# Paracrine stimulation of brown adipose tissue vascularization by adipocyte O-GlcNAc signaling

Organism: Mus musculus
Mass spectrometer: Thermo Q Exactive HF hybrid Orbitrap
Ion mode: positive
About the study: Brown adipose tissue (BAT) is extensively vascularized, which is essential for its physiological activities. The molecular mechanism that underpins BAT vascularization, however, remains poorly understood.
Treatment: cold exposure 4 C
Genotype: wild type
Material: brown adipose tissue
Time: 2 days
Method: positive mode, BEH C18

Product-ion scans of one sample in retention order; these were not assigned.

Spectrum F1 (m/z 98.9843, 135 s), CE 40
'98.9843','100'  '57.9351','5'

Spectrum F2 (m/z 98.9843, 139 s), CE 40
'98.9843','100'  '57.9351','5'

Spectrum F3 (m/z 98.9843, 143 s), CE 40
'98.9842','100'  '57.9351','6'

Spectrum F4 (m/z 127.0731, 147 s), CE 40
'55.9347','100'  '113.0190','9'  '88.9685','7'  '114.9716','5'  '69.0337','4'  '99.0035','3'  '106.9791','2'  '127.0728','2'

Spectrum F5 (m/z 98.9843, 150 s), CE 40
'98.9843','100'  '57.9351','7'

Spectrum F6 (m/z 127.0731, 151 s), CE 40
'55.9347','100'  '113.0191','9'  '88.9685','8'  '114.9717','5'  '106.9791','4'  '110.0238','3'  '99.0033','2'  '109.0286','2'

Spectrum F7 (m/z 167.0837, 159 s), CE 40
'121.0842','100'  '120.0810','14'  '104.0577','7'  '132.0527','3'

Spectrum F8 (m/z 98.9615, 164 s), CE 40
'57.9351','100'

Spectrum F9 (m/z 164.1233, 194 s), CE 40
'55.9347','100'  '123.9455','89'  '105.9349','85'  '164.1234','59'  '90.9478','40'  '72.9373','27'  '71.9294','26'  '137.1125','25'  '136.1061','19'  '91.9556','17'  '73.9451','16'  '136.9534','15'  '149.9612','14'  '107.9506','11'  '89.9400','10'  '125.9612','10'  '118.9428','10'  '108.9585','9'  '119.9506','7'  '74.9529','6'  '134.0905','5'  '104.9635','5'

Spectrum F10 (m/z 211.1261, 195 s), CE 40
'193.0995','100'  '151.0885','61'  '194.1057','43'  '192.0932','27'  '152.0950','26'  '150.0835','16'  '123.0935','16'  '149.1093','14'  '124.1000','8'  '148.1020','6'  '165.1266','6'  '122.0904','5'  '164.1203','5'  '174.0824','5'  '150.1157','5'  '175.0887','5'  '138.1155','5'  '137.1091','5'  '149.0791','4'  '147.0938','3'  '146.0871','3'  '122.0866','2'

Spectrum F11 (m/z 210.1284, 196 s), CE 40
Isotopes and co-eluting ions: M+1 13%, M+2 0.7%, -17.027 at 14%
'192.0959','100'  '150.0854','85'  '193.1023','43'  '151.0916','42'  '122.0904','33'  '191.0897','29'  '149.0791','24'  '148.1060','20'  '123.0967','14'  '121.0841','10'  '147.0992','9'  '136.1060','8'  '149.1125','8'  '164.1234','7'  '173.0791','6'  '174.0856','5'  '137.1123','5'  '163.1172','5'  '146.0914','5'  '145.0843','3'  '210.1289','3'  '118.0733','3'

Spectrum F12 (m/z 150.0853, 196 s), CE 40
'122.0904','100'  '150.0854','40'  '55.9347','23'  '123.9455','17'  '105.9349','10'  '90.9478','9'  '95.0794','5'  '72.9372','5'  '71.9294','5'  '94.0732','5'  '108.9584','3'  '125.9612','3'  '136.9534','3'  '91.9557','3'  '121.0826','2'  '73.9451','2'

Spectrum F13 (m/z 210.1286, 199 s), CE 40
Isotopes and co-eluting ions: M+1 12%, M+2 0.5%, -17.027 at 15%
'192.0959','100'  '150.0853','79'  '193.1022','40'  '151.0915','32'  '191.0896','27'  '122.0903','24'  '149.0790','20'  '148.1059','14'  '123.0966','9'  '121.0842','7'  '147.0989','6'  '136.1060','6'  '149.1123','6'  '164.1232','5'  '137.1124','5'  '174.0855','5'  '163.1171','5'  '210.1288','4'  '173.0795','4'  '146.0915','4'  '134.0905','3'  '145.0844','2'

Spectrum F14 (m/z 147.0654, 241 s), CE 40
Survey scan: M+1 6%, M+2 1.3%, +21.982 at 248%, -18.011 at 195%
'101.0236','100'  '90.9480','70'  '119.9676','64'  '84.9600','54'  '84.0808','47'  '97.0079','43'  '84.0444','40'  '119.9717','40'  '136.9527','31'  '52.0539','30'  '63.8945','29'  '118.9673','29'  '141.0297','29'  '118.9316','28'  '76.8879','27'

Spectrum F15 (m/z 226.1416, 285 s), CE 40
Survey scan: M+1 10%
'194.1155','100'  '226.1416','27'  '184.9308','3'

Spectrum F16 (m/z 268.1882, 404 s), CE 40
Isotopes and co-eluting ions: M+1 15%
'236.1623','100'  '268.1884','58'

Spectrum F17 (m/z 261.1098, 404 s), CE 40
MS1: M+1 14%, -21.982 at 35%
'261.1096','100'  '220.9064','1'  '210.9220','1'  '86.0965','1'  '192.9111','1'  '238.9161','1'

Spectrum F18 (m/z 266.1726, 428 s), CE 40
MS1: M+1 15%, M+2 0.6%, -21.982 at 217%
'266.1726','100'  '249.1845','1'

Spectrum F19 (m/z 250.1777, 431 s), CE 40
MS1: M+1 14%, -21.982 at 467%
'250.1777','100'  '182.0496','3'  '194.0495','1'

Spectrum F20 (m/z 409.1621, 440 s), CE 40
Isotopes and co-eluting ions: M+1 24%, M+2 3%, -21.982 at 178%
'409.1618','100'  '409.0984','1'  '409.2260','1'  '409.2127','1'  '409.1104','1'

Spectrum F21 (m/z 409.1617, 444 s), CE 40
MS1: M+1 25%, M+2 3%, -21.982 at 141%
'409.1620','100'

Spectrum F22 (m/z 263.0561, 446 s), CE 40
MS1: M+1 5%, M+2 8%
'263.0560','100'  '177.1277','7'  '235.0865','4'  '169.0366','2'  '95.0856','2'  '117.0697','2'  '56.0203','2'  '91.0543','2'  '110.9926','2'  '119.0857','2'  '79.9999','2'  '115.9294','2'  '125.8765','2'  '62.9559','2'  '174.0465','2'  '128.0659','2'

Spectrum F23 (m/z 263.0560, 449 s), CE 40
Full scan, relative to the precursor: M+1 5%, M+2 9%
'263.0563','100'  '235.0863','6'  '219.0920','6'  '81.0700','6'  '67.0545','4'  '234.0787','4'  '95.0857','3'  '109.1013','3'  '57.0703','2'  '230.9887','2'  '84.9597','2'  '157.8270','2'  '119.0858','2'  '93.0699','2'  '109.1378','2'

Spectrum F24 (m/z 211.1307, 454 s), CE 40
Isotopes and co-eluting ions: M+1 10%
'211.1316','100'  '70.0654','41'  '183.1498','28'  '81.0702','25'  '208.2172','23'  '175.1491','22'  '69.0702','19'  '95.0857','18'  '67.0546','18'  '65.9723','15'

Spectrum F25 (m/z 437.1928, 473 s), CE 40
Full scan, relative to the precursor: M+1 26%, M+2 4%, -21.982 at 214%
'437.1929','100'  '303.1202','1'

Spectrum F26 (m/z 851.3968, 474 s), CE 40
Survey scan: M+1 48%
'437.1937','100'

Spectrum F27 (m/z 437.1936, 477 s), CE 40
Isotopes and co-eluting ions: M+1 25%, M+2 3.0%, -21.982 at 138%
'437.1933','100'  '303.1201','1'

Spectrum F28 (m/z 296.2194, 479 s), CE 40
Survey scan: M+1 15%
'296.2195','100'  '279.2320','1'  '264.1933','1'  '74.0526','1'  '74.0552','1'  '81.0700','1'  '95.0855','1'

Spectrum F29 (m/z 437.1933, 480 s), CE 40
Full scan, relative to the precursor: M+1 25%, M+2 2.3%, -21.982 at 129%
'437.1935','100'  '303.1203','5'

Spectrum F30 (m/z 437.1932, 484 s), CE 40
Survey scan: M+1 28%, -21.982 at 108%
'437.1935','100'  '303.1204','6'

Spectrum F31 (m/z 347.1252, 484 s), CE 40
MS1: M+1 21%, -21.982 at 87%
'347.1252','100'  '347.1769','1'

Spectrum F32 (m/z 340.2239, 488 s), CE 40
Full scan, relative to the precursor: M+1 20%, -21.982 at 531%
'340.2236','100'  '85.0535','1'

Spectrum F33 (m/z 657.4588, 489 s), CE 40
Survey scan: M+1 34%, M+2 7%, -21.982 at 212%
'340.2236','100'  '358.2343','13'

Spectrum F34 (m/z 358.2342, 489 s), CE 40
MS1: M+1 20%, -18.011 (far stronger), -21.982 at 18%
'346.2208','100'  '355.2244','72'  '292.6899','53'  '140.1078','47'  '208.2135','46'  '210.9938','42'

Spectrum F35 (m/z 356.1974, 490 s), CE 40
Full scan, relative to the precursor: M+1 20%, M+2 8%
'342.2606','100'  '324.2498','10'

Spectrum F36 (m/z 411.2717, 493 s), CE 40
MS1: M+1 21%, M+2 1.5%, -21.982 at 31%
'411.2718','100'  '99.1275','1'  '168.9652','1'  '260.1008','1'

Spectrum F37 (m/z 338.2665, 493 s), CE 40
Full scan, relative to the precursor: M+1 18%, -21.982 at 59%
'338.2667','100'  '210.0874','1'

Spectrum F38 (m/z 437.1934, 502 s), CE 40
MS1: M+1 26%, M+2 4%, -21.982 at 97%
'437.1934','100'  '303.1202','4'

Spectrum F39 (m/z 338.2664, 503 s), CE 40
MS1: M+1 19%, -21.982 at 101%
'338.2665','100'  '81.0701','1'

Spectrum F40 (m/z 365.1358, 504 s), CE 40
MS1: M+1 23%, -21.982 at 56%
'365.1358','100'  '243.0995','1'

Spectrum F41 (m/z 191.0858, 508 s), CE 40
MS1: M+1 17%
'191.0859','100'  '189.0703','7'  '165.0702','4'

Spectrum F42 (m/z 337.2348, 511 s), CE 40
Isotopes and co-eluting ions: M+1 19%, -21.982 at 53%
'337.2350','100'  '209.1149','1'

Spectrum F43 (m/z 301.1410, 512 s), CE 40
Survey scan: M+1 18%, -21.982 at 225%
'301.1412','100'  '245.0785','3'

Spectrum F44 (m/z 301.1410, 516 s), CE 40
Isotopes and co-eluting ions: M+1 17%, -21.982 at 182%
'301.1411','100'  '245.0789','1'

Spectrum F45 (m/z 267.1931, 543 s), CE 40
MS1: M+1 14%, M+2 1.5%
'267.1932','100'  '95.0857','13'  '81.0701','13'  '98.9843','12'  '109.1012','10'  '69.0701','8'  '174.1280','8'  '67.0545','8'  '57.0702','7'  '93.0702','6'  '119.0197','5'  '162.0618','5'  '160.1185','5'  '123.1170','5'  '91.0543','4'  '111.0139','4'  '83.0855','4'  '119.8812','4'

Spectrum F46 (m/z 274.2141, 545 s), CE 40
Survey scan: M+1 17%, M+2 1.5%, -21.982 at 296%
'274.2142','100'  '121.0284','4'  '88.0758','4'  '70.0654','4'  '240.0989','3'  '182.0969','3'  '57.0702','3'  '184.0739','3'  '106.0863','3'  '104.1072','2'  '256.2642','2'  '69.0700','2'  '86.0965','2'  '165.0252','2'  '232.1691','2'  '213.9447','2'  '93.0699','2'  '105.0699','2'  '95.0856','2'  '265.1227','2'  '166.2125','1'  '183.2112','1'

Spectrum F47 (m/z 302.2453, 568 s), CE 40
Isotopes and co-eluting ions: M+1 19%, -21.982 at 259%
'302.2454','100'  '302.2048','1'  '302.2857','1'

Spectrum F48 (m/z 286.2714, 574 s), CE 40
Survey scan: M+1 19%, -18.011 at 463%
'286.2716','100'  '78.0527','1'  '226.2528','1'

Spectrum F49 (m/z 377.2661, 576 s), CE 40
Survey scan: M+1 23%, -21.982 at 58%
'377.2664','100'  '302.9353','1'

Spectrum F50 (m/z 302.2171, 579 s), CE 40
'66.9805','100'  '66.9786','90'  '133.8208','86'  '183.9185','83'

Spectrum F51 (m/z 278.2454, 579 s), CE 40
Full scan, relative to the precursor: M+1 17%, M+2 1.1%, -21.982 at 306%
'278.2455','100'  '243.8046','1'  '107.9797','1'  '246.8472','1'  '202.0676','1'

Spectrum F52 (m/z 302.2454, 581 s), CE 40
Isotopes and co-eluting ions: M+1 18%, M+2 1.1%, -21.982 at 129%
'302.2454','100'  '302.1444','5'  '302.3053','2'  '302.2044','1'

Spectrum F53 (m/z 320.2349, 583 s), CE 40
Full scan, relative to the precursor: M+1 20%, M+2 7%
'78.2351','100'  '114.9810','99'  '75.8709','98'  '56.6239','96'  '76.1334','92'  '107.1464','81'  '146.5746','79'

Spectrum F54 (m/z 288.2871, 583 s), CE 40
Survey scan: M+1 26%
'288.2877','100'  '72.0698','1'  '72.0722','1'

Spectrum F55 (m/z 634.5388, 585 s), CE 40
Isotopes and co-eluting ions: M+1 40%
'353.2664','100'  '304.2614','33'

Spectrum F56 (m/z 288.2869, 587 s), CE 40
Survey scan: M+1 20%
'288.2873','100'  '72.0696','1'  '270.2300','1'  '72.0722','1'  '106.0866','1'

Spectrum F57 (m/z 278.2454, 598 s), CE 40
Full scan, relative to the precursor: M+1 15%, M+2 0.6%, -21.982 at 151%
'278.2454','100'  '81.0700','2'  '250.0577','2'  '95.0858','2'  '93.0699','2'  '109.1011','1'  '88.0219','1'  '111.8895','1'  '164.0685','1'  '179.1176','1'  '197.9954','1'  '60.0768','1'

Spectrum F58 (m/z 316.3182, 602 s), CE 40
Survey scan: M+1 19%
'316.3184','100'  '79.0773','1'  '302.9438','1'

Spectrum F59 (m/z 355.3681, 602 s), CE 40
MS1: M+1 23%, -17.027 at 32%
'78.8780','100'  '82.0152','92'

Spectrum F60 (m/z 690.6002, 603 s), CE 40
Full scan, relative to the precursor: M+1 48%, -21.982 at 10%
'381.2975','100'  '332.2923','39'
